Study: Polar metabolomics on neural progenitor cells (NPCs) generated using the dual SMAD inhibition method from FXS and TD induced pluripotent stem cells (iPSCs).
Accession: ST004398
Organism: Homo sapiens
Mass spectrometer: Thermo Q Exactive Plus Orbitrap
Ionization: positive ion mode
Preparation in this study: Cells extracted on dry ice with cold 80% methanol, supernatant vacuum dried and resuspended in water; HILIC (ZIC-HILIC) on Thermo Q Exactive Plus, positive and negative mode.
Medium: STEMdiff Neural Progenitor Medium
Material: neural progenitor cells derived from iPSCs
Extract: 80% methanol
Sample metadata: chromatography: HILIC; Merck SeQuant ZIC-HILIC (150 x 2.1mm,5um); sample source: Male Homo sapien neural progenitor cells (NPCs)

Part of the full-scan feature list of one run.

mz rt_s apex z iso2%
96.056 685 5.8e4 - -
176.092 685 4.2e4 - -
213.123 685 3.2e4 - -
379.915 686 4.9e4 - -
174.112 686 4.0e4 - -
198.124 686 3.9e4 - -
124.938 686 3.5e4 - -
380.894 686 3.3e4 - -
271.226 688 4.0e4 - -
107.086 688 4.0e4 - -
171.076 688 3.6e4 - -
278.012 688 3.5e4 - -
141.091 689 4.4e4 - -
171.157 689 4.3e4 - -
190.126 689 3.6e4 - -
229.235 689 3.2e4 - -
194.154 690 4.1e4 - -
325.143 690 4.0e4 - -
111.075 690 3.8e4 - -
313.175 692 4.0e4 - -
358.233 692 3.5e4 - -
278.909 692 3.3e4 - -
185.154 692 3.1e4 - -
115.087 693 4.2e5 - -
446.084 693 2.3e5 1 -
185.630 693 6.9e4 - -
468.066 693 4.5e4 - -
163.108 693 4.4e4 - -
206.055 693 4.4e4 - -
130.123 693 4.2e4 - -
207.138 693 4.1e4 - -
284.294 693 3.9e4 - -
277.180 693 3.1e4 - -
97.085 695 4.1e4 - -
164.107 695 3.8e4 - -
285.200 696 4.2e4 - -
123.092 696 4.0e4 - -
197.128 696 4.0e4 - -
226.180 696 3.8e4 - -
108.081 696 2.8e4 - -
369.249 698 3.8e5 1 -
117.074 698 1.1e5 - -
389.345 698 4.5e4 - -
238.167 698 3.6e4 - -
275.175 698 3.4e4 - -
171.138 698 3.2e4 - -
306.075 699 2.8e5 - -
328.057 699 1.0e5 - -
466.112 699 5.6e4 - -
362.211 699 3.6e4 - -
194.126 699 3.5e4 - -
185.128 700 2.6e5 - -
268.212 700 6.8e4 - -
340.063 700 4.5e4 - -
286.958 700 4.4e4 - -
278.211 700 3.7e4 - -
129.070 700 3.6e4 - -
183.149 702 4.7e4 - -
176.092 702 4.5e4 - -
123.051 702 3.2e4 - -
203.007 703 4.5e5 1 -
357.249 703 1.8e5 - -
262.907 703 1.6e5 - -
300.891 703 1.3e5 - -
280.984 703 8.7e4 - -
340.884 703 5.5e4 - -
154.123 703 4.4e4 - -
417.376 703 4.1e4 - -
380.858 703 3.9e4 - -
300.983 705 1.2e5 - -
186.912 705 8.1e4 - -
168.077 705 5.6e4 - -
99.067 705 4.5e4 - -
152.107 705 4.3e4 - -
159.100 705 4.3e4 - -
127.075 705 4.0e4 - -
228.196 705 4.0e4 - -
142.142 705 4.0e4 - -
208.169 705 3.8e4 - -
121.101 705 3.8e4 - -
186.222 705 3.3e4 - -
234.149 705 2.8e4 - -
189.135 706 1.6e5 - -
179.129 706 1.2e5 - -
217.950 706 8.0e4 - -
183.975 706 5.8e4 - -
124.112 706 4.3e4 - -
322.873 706 3.6e4 - -
197.008 706 3.5e4 - -
213.148 706 3.5e4 - -
181.097 706 3.4e4 - -
141.077 706 3.3e4 - -
236.164 706 3.2e4 - -
245.136 708 7.2e4 - -
121.076 708 4.6e4 - -
133.086 708 4.4e4 - -
406.145 708 4.4e4 - -
201.160 708 4.0e4 - -
250.038 711 2.7e5 - -
143.048 711 5.7e4 - -
272.020 711 4.6e4 - -
151.112 711 3.2e4 - -
127.123 711 3.2e4 - -
625.005 712 4.3e4 - -
586.993 712 4.2e4 - -
169.086 712 4.1e4 - -
111.075 712 3.5e4 - -
405.009 713 2.0e5 - -
603.024 713 1.2e5 - -
598.068 713 1.0e5 - -
109.065 713 4.8e4 - -
278.211 713 4.2e4 - -
211.169 713 3.3e4 - -
252.159 713 2.8e4 - -
523.998 715 2.8e5 1 -
422.035 715 8.6e4 - -
545.981 715 7.8e4 - -
165.077 715 3.9e4 - -
225.148 716 3.6e4 - -
243.157 718 1.6e5 - -
563.977 718 6.0e4 - -
201.972 719 1.8e5 - -
161.128 719 1.1e5 - -
297.242 719 3.9e4 - -
83.050 721 3.6e4 - -
373.321 721 3.5e4 - -
140.071 721 3.2e4 - -
197.008 721 3.2e4 - -
499.079 722 5.2e4 - -
243.659 722 4.8e4 - -
322.965 722 4.4e4 - -
196.118 722 3.8e4 - -
170.092 722 3.7e4 - -
180.904 724 6.0e4 - -
417.376 724 5.5e4 - -
302.966 724 5.2e4 - -
219.983 724 5.1e4 - -
165.070 724 4.5e4 - -
181.097 724 4.2e4 - -
193.108 725 4.1e4 - -
171.156 725 3.9e4 - -
232.169 725 3.7e4 - -
120.089 725 3.2e4 - -
221.017 726 7.4e4 - -
377.229 726 6.0e4 - -
97.065 726 5.1e4 - -
137.984 726 5.0e4 - -
284.294 726 4.1e4 - -
120.056 728 5.0e4 - -
359.915 728 3.8e4 - -
236.164 728 3.7e4 - -
142.142 728 3.1e4 - -
157.170 729 1.1e5 - -
137.065 729 1.0e5 - -
284.961 729 5.2e4 - -
244.033 729 5.1e4 - -
275.207 729 5.0e4 - -
74.099 729 4.6e4 - -
115.054 729 4.4e4 - -
389.345 729 4.1e4 - -
150.103 729 3.9e4 - -
164.930 731 2.9e5 - -
220.925 731 2.1e5 - -
744.770 731 6.0e4 - -
213.148 731 4.6e4 - -
97.085 731 3.8e4 - -
175.131 731 3.5e4 - -
297.960 731 3.3e4 - -
137.065 732 1.8e5 - -
144.927 732 1.0e5 - -
255.097 732 6.1e4 - -
236.149 732 4.5e4 - -
245.136 732 4.3e4 - -
379.915 732 4.0e4 - -
196.126 732 4.0e4 - -
99.044 732 3.8e4 - -
251.200 732 3.1e4 - -
167.081 734 8.4e4 - -
242.907 734 7.2e4 - -
256.263 734 4.9e4 - -
191.093 734 4.8e4 - -
375.937 734 4.0e4 - -
128.954 735 4.3e5 - -
281.939 735 6.5e4 - -
267.159 735 5.5e4 - -
183.149 735 4.6e4 - -
243.178 735 4.2e4 - -
211.169 735 4.1e4 - -
201.160 735 4.0e4 - -
133.086 735 3.8e4 - -
259.956 735 3.2e4 - -
142.097 735 2.8e4 - -
122.006 737 1.7e5 - -
223.954 737 1.4e5 - -
303.921 737 7.8e4 - -
130.123 737 5.2e4 - -
96.056 737 5.0e4 - -
153.066 737 3.5e4 - -
137.082 738 1.3e5 - -
286.958 738 5.7e4 - -
